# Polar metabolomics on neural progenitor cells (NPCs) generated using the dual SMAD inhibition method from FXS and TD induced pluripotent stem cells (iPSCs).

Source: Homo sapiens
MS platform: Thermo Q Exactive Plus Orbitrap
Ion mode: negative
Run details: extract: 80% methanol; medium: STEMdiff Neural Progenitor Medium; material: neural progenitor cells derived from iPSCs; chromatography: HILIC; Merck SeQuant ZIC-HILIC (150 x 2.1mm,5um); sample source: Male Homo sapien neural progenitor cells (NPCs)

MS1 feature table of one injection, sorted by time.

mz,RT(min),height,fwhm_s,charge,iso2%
151.070,15.36,2.0e5,118,-,-
233.068,15.36,2.0e5,20,-,-
204.052,15.36,2.0e5,32,-,-
179.093,15.36,2.0e5,14,-,-
158.054,15.36,2.0e5,13,-,-
137.071,15.36,2.0e5,48,-,-
196.072,15.36,1.9e5,16,-,-
166.025,15.36,1.9e5,19,-,-
188.065,15.36,1.8e5,9,-,-
223.083,15.36,1.7e5,16,-,-
197.057,15.36,1.7e5,17,-,-
185.057,15.36,1.7e5,6,-,-
228.053,15.36,1.6e5,6,-,-
126.066,15.36,1.6e5,13,-,-
131.043,15.36,1.6e5,17,-,-
219.052,15.36,1.6e5,10,-,-
181.051,15.36,1.6e5,7,-,-
178.025,15.36,1.6e5,10,-,-
260.079,15.36,1.6e5,30,-,-
203.068,15.36,1.5e5,19,-,-
113.023,15.36,1.5e5,14,-,-
238.074,15.36,1.4e5,22,-,-
256.096,15.36,1.4e5,22,-,-
283.095,15.36,1.4e5,22,-,-
215.105,15.36,1.4e5,6,-,-
173.057,15.36,1.4e5,10,-,-
236.079,15.36,1.4e5,43,-,-
189.089,15.36,1.4e5,9,-,-
142.050,15.36,1.3e5,51,-,-
80.024,15.36,1.3e5,7,-,-
112.998,15.36,1.2e5,9,-,-
298.106,15.36,1.2e5,65,-,-
137.046,15.39,7.5e5,19,-,-
123.030,15.39,4.6e5,20,-,-
79.029,15.39,3.9e5,7,-,-
167.056,15.39,3.1e5,22,-,-
164.057,15.39,2.8e5,19,-,-
217.084,15.39,2.5e5,20,-,-
154.025,15.39,2.0e5,30,-,-
160.070,15.39,1.9e5,30,-,-
192.052,15.39,1.8e5,6,-,-
190.081,15.39,1.6e5,42,-,-
169.061,15.39,1.5e5,12,-,-
206.057,15.39,1.3e5,9,-,-
170.071,15.39,1.3e5,7,-,-
84.044,15.39,1.2e5,12,-,-
96.959,15.46,1.3e5,59,-,-
406.903,15.51,2.7e5,127,-,-
117.019,15.53,6.2e5,6,-,-
132.039,15.53,1.9e5,23,-,-
122.054,15.53,1.3e5,23,-,-
197.057,15.53,1.3e5,14,-,-
117.020,15.67,6.7e5,10,-,-
76.987,15.67,4.0e5,14,-,-
118.003,15.67,3.7e5,13,-,-
253.085,15.67,2.2e5,3,-,-
121.059,15.67,2.0e5,9,-,-
172.070,15.67,1.8e5,4,-,-
162.041,15.67,1.7e5,10,-,-
123.066,15.67,1.6e5,16,-,-
187.098,15.67,1.5e5,17,-,-
93.019,15.67,1.4e5,7,-,-
186.041,15.67,1.4e5,7,-,-
83.032,15.67,1.4e5,7,-,-
201.041,15.67,1.4e5,6,-,-
226.110,15.67,1.4e5,3,-,-
125.071,15.67,1.4e5,38,-,-
213.185,15.67,1.3e5,25,-,-
219.052,15.67,1.2e5,17,-,-
117.020,15.75,4.1e5,6,-,-
103.039,15.77,1.3e5,49,-,-
154.959,15.87,1.2e5,59,-,-
117.020,15.94,4.0e5,10,-,-
117.019,15.99,3.7e5,4,-,-
174.954,16.06,1.4e5,43,-,-
117.019,16.11,3.5e5,7,-,-
117.020,16.25,4.3e5,10,-,-
117.020,16.40,7.4e5,6,-,-
76.003,16.40,7.0e5,6,-,-
76.987,16.40,5.9e5,6,-,-
85.003,16.40,3.5e5,6,-,-
220.084,16.40,3.4e5,3,-,-
227.105,16.40,2.9e5,3,-,-
192.052,16.40,2.3e5,4,-,-
154.025,16.40,2.0e5,19,-,-
92.013,16.40,1.7e5,7,-,-
112.998,16.40,1.5e5,7,-,-
188.065,16.40,1.5e5,4,-,-
169.061,16.40,1.5e5,6,-,-
197.082,16.40,1.3e5,6,-,-
227.057,16.40,1.3e5,4,-,-
131.060,16.40,1.3e5,7,-,-
